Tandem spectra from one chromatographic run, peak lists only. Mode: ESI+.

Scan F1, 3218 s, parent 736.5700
strong (>30%): 184.0211
medium (5-30%): 184.9974 186.0910

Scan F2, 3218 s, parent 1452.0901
strong (>30%): 718.6348 734.6237
medium (5-30%): 732.6978 735.5509 748.5554 760.6150 901.7939 917.6796 1393.1954
weak (<5%): 692.6644 706.6312 717.6082 719.5328 720.5178 745.7007 774.7742 1283.3718

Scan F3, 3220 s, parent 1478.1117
strong (>30%): 734.6234 744.6150
medium (5-30%): 718.5699 748.6487 758.6578 760.5352 917.7046 1419.1101
weak (<5%): 717.6656 736.5294 743.6676 745.5529 901.5459 927.7411

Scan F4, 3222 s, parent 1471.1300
strong (>30%): 734.6326 735.6315 736.6287 737.6387
medium (5-30%): 749.6399 750.6409 751.6461 919.7139 1412.2238
weak (<5%): 748.6117 918.7360 920.7375

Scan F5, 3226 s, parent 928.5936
strong (>30%): 346.2527 362.3698 782.6270 868.7509 893.9415 910.9479
medium (5-30%): 300.1616 368.1158 402.2560 468.2987 485.3844 505.0532 544.5873 577.4634 603.8441 604.6372 618.4465 621.6346 623.6594 625.6113 644.5459 645.4426 709.5310 712.7634 772.6809 784.6373 788.9572 798.8430 806.6160 852.7681 858.9340 864.8905 869.6633 885.9650 898.6952 911.7555

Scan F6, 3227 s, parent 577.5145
strong (>30%): 239.1560 265.2036 577.5217
medium (5-30%): 134.9863 247.1703 321.2617 503.4713
weak (<5%): 121.0252 123.0795 137.0194 148.9959 151.0581 153.1361 163.0649 165.0641 177.0826 221.0920 297.3524 521.5422 532.5064 559.5056

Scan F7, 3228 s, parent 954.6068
strong (>30%): 348.1555 370.1601 612.7360 744.5919 848.3914 936.7594
medium (5-30%): 215.1863 223.9437 311.2074 371.1133 372.3004 446.0579 477.2996 491.4456 492.4077 581.1906 597.5482 650.3396 672.4539 722.5093 731.2562 733.7748 735.6294 751.8943 760.9557 798.4590 813.9764 832.6610 833.7157 868.6548 895.6073 896.6694 897.8824 910.9818 918.8834 937.7555

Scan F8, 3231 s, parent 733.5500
strong (>30%): 184.0280 684.2207
medium (5-30%): 184.9870 237.0525 683.5658
weak (<5%): 238.0425 239.0036 685.0559

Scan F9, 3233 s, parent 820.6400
strong (>30%): 184.0026 651.5913 679.6129 762.6069
medium (5-30%): 635.6330 678.6229 749.7028 761.5703 802.6500
weak (<5%): 185.0982 564.4240 637.6517 677.6536 680.4744 760.5896 763.4556 782.6869 785.8077 801.9624 803.5430

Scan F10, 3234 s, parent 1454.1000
strong (>30%): 720.5925 734.5925
medium (5-30%): 718.6354 719.7432 735.6583 748.6582 903.7396 917.6797 1395.1763
weak (<5%): 694.7336 732.6809 733.6111 736.7505 760.6406

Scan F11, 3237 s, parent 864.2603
strong (>30%): 184.0724
medium (5-30%): 104.1065 146.9806 185.0762 299.0627 355.0672 577.5118 599.5015 782.5593
weak (<5%): 111.0287 237.0806 281.0524 318.9502 341.0193 387.9211 415.0390 431.1982 456.8294 519.5933 572.1703 587.1024 636.5033 760.0376 782.3069

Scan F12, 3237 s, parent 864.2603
strong (>30%): 355.0427 503.1030 815.1302
medium (5-30%): 266.9485 281.0302 340.9979 371.1539 429.0920 445.0966 519.2232 577.0474 782.6035 829.1681
weak (<5%): 184.0343 593.1488 679.7164 813.4626

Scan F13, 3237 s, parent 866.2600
strong (>30%): 355.0439 357.0381 817.0780 831.2460
medium (5-30%): 281.0013 341.0376 356.0486 371.0632 372.0846 373.0928 429.1022 430.1891 431.0759 445.0580 446.1348 447.0793 503.1262 504.2141 505.1743 579.1917 595.2255 783.6501 784.6545
weak (<5%): 266.9990 268.0356 269.0261 282.0209 283.0438 342.0193 343.1785 521.1400 577.0887 578.0063 681.7015 801.3209 848.4493

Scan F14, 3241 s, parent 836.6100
strong (>30%): 183.9861
medium (5-30%): 184.9945 651.5740
weak (<5%): 185.9725

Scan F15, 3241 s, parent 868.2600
strong (>30%): 357.0476 819.1036 833.2871
medium (5-30%): 267.0181 282.1519 283.0542 342.0673 355.0797 356.0760 358.0316 359.1099 371.1167 373.2046 374.1693 430.1874 431.0928 432.1426 433.2022 447.1935 448.2132 449.2687 504.1794 505.1718 506.1545 507.2234 521.2146 523.2163 579.2378 581.1461 683.6809 817.5458
weak (<5%): 268.1557 281.1615 580.1893 597.2297 803.2612

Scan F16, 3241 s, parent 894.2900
strong (>30%): 355.0963 356.1308 357.0526 505.1813 579.1743 817.2637 831.2877
medium (5-30%): 267.0832 268.0564 281.0712 282.1268 283.0569 340.9954 342.1259 343.0635 371.0836 371.9829 373.1140 429.1292 430.3640 431.1217 445.1306 446.0831 447.2346 503.1015 504.2469 519.1284 577.5005 709.6754 784.6780 816.5454 830.2797 834.6708 876.6022
weak (<5%): 223.1032 578.3101

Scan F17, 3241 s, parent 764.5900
strong (>30%): 184.0725 185.0761 186.0769
medium (5-30%): 124.9993 187.0803
weak (<5%): 127.0036

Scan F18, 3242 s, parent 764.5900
strong (>30%): 184.0177 185.0346 185.9984
medium (5-30%): 187.0196 623.6242 705.6748 721.5928 746.5889
weak (<5%): 376.3036 378.2809

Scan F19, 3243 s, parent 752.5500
strong (>30%): 611.5991
medium (5-30%): 364.3023 365.2928 366.2664 388.2874 389.3260 390.3185 391.2879 392.3048 734.6063
weak (<5%): 362.2712 387.3050 612.2532

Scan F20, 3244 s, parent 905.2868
strong (>30%): 354.0210 355.2209 359.3588 599.6068 635.6689 668.6863 686.6937 697.7947 720.7230 722.6975 727.6078 734.5822 777.7363 786.8486 808.6714 828.4117 860.6671 868.8461 870.7000 876.8524 886.9065
medium (5-30%): 277.9809 353.2134 478.3946 487.5885 559.5167 656.1005 674.6726 699.9265 725.9403 753.3943 756.6797 806.7001 812.6780 849.5854 887.6320

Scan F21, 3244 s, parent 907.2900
strong (>30%): 888.9806 889.8848
medium (5-30%): 183.9894 222.1578 267.0231 296.9948 356.0955 390.3100 429.1569 430.1241 478.4272 504.4510 541.4230 560.5110 589.7767 607.6711 636.6733 661.4149 704.0322 706.7081 707.6823 710.3802 715.4940 719.6061 722.7615 748.9307 757.7086 761.4912 790.6367 797.8170 842.8461 844.7817 846.6853 847.7740 872.0209 890.7688

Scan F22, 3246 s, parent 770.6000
strong (>30%): 184.0390 629.6033
medium (5-30%): 627.6603 628.7177 727.5131
weak (<5%): 185.0384 630.6073 711.5592

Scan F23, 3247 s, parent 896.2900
strong (>30%): 355.1196 356.0392 357.0655 358.0915 819.3314
medium (5-30%): 267.1551 281.0520 283.0892 284.2149 341.1113 343.1045 359.1296 371.1227 373.0659 373.9734 375.1318 430.2007 431.1455 432.2657 445.1008 446.0588 447.0854 503.1586 504.1947 505.1820 506.3161 507.2658 558.5403 579.6072 711.7969 798.0713 803.0497 818.6013 833.3929 836.4489 877.9736

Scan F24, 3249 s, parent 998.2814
strong (>30%): 429.0776 503.1791 963.1410
medium (5-30%): 266.9724 281.1174 341.0150 355.0315 371.1262 445.0979
weak (<5%): 415.1224 519.1857 725.2008 741.2605 980.9464

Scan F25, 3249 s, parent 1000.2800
strong (>30%): 964.7430 965.4062
medium (5-30%): 281.1104 283.0481 341.1149 342.0790 355.1830 357.1665 371.1791 373.2358 429.2492 430.2454 431.1914 445.1616 503.2503 504.2607 505.1849
weak (<5%): 249.0762 267.0969 282.1328 343.0751 372.1830 389.2919 520.5268 667.4237 726.5806 727.2719 743.1649 949.2230 966.0332

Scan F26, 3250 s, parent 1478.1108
strong (>30%): 720.6273 734.6520 746.6329 760.6652
medium (5-30%): 719.6383 733.8027 735.6077 736.8075 744.7799 745.7444 747.5225 748.5770 749.7527 750.6484 761.6604 762.7095 774.6149 903.7832 917.7017 929.6970 943.8123 1113.2034 1113.8571 1421.2124
weak (<5%): 718.8971 721.4528 759.7701 775.6572 776.6119 829.3793 830.6913 838.6957 879.6582 928.7290 944.8505 1277.7382

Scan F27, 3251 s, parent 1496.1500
strong (>30%): 734.6527 735.6349 736.6024 760.6263 761.6470 762.6233
medium (5-30%): 748.6455 749.7358 750.7389 774.5966 775.5952 776.6295 918.7531 944.7521 1437.1438
weak (<5%): 737.3565 763.2702 917.7131 919.8168 945.7723

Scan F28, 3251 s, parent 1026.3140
strong (>30%): 281.0724 282.0735 355.0616 356.0628 371.2052 429.0826 430.1166 446.1952 503.1187 504.1602 964.3285
medium (5-30%): 251.0422 267.1332 267.9881 285.0400 297.1766 324.9545 326.2053 341.1875 342.0419 369.2295 372.1021 445.1963 519.0232 520.3170 593.2123 668.1415 725.3257 741.2891 948.1658 963.5293 1008.9075
weak (<5%): 438.4591 478.3498 629.1230 791.5033

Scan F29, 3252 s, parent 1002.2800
strong (>30%): 967.2108
medium (5-30%): 283.1037 357.1128 371.1586 429.2948 430.0928 431.0858 433.2603 447.2133 504.2229 506.1607 507.1454 729.2761 892.9594 951.1984 965.1959 983.9349
weak (<5%): 267.0791 269.2668 281.1618 281.9734 342.0693 343.1008 344.2274 355.1451 356.1459 358.1937 373.1228 501.8886 505.1648 521.1167 580.4579 743.4091 761.4700 965.9355 968.3633

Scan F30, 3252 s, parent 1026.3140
strong (>30%): 341.0729 355.0195 371.0479 429.0566 445.1761 503.1746 963.1448
medium (5-30%): 266.9668 280.9837 297.0069 324.8944 415.0405 519.2042 577.2142
weak (<5%): 221.1166 249.0168 250.9996 265.0554 269.1770 281.7523 298.9954 355.8394 359.0640 369.1504 389.2094 427.7738 430.1685 651.0928 725.1095 741.0919 798.6145 823.7849

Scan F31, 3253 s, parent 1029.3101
strong (>30%): 281.0583 282.0696 283.1578 355.0798 356.0640 357.0485 371.1602 373.1454 429.1192 430.1849 431.1556 432.1961 446.1729 503.2054 504.1138 505.1005 506.0959 966.2720
medium (5-30%): 267.0357 268.0716 284.1992 327.1031 342.0859 343.0997 344.1472 358.0716 370.3433 372.0346 402.3979 415.1324 445.1597 447.1169 448.2127 654.3073 756.7609 965.2178

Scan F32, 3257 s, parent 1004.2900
strong (>30%): 1004.2887
medium (5-30%): 969.1005
weak (<5%): 281.0153 285.0625 343.1622 357.1424 358.1217 359.2328 429.2566 430.1826 431.3276 432.1888 433.1188 447.2720 505.3287 506.2711 507.2122 967.1403

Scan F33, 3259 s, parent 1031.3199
strong (>30%): 283.0361 356.0423 356.9716 429.1715 430.0614 431.1336 432.1172 432.9986 504.1816 505.1439 506.2266 507.0978 968.2773
medium (5-30%): 266.8832 281.0498 282.0278 284.0785 341.0547 342.9761 343.9961 345.0341 355.0508 358.1815 373.0853 374.2151 417.0656 434.0665 446.1908 447.1417 448.1697 449.1298 503.1316 508.2398 967.3436 1012.9142 1013.7955

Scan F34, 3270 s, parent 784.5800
strong (>30%): 724.6169 725.5272
medium (5-30%): 184.0180 600.5720 601.5735 723.8044
weak (<5%): 599.6010

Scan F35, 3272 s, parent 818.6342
strong (>30%): 760.6329
medium (5-30%): 183.9693 633.6758 677.6146 775.6543
weak (<5%): 676.8702 759.6941 761.5310 800.6610

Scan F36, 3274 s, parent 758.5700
strong (>30%): 184.0412 698.5399 699.5332
medium (5-30%): 574.5287 575.5428 697.5776
weak (<5%): 185.0760 281.0321 577.5719 740.7423

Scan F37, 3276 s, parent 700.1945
strong (>30%): 237.0094
medium (5-30%): 206.9727 311.0738 355.0418 364.2371 385.0654
weak (<5%): 337.2360 429.0783 682.5210

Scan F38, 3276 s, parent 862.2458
strong (>30%): 184.0403 445.2150
medium (5-30%): 267.0449 341.0417 355.0355 371.0853 429.1275 655.6685 676.6321 677.7332 775.6165 802.6810 803.7200 843.8765 844.6827
weak (<5%): 185.0861 207.9511 222.9910 281.0164 447.1331 478.4939 502.9211 519.2653 548.5735 552.3502 606.3873 654.7208 760.5474 764.6852 773.7909 780.6376 801.7775

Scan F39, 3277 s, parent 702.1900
strong (>30%): 237.0783 239.0746
medium (5-30%): 238.0787
weak (<5%): 184.0725 311.1018 313.0931

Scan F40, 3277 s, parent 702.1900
strong (>30%): 237.0727 238.0724 239.0572
medium (5-30%): 207.0462 311.1463 312.1237 313.1104 357.0649 364.3643 365.3817 387.1734 561.6142 684.6762
weak (<5%): 208.0006 209.0807 355.0722 356.1097 385.0916 386.2657 389.1873 430.1149 431.2382 683.8333 685.3724

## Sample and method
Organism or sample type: Mus musculus
Acquired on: LTQ Orbitrap Velos
Material: lung
Time: 2 days
Method: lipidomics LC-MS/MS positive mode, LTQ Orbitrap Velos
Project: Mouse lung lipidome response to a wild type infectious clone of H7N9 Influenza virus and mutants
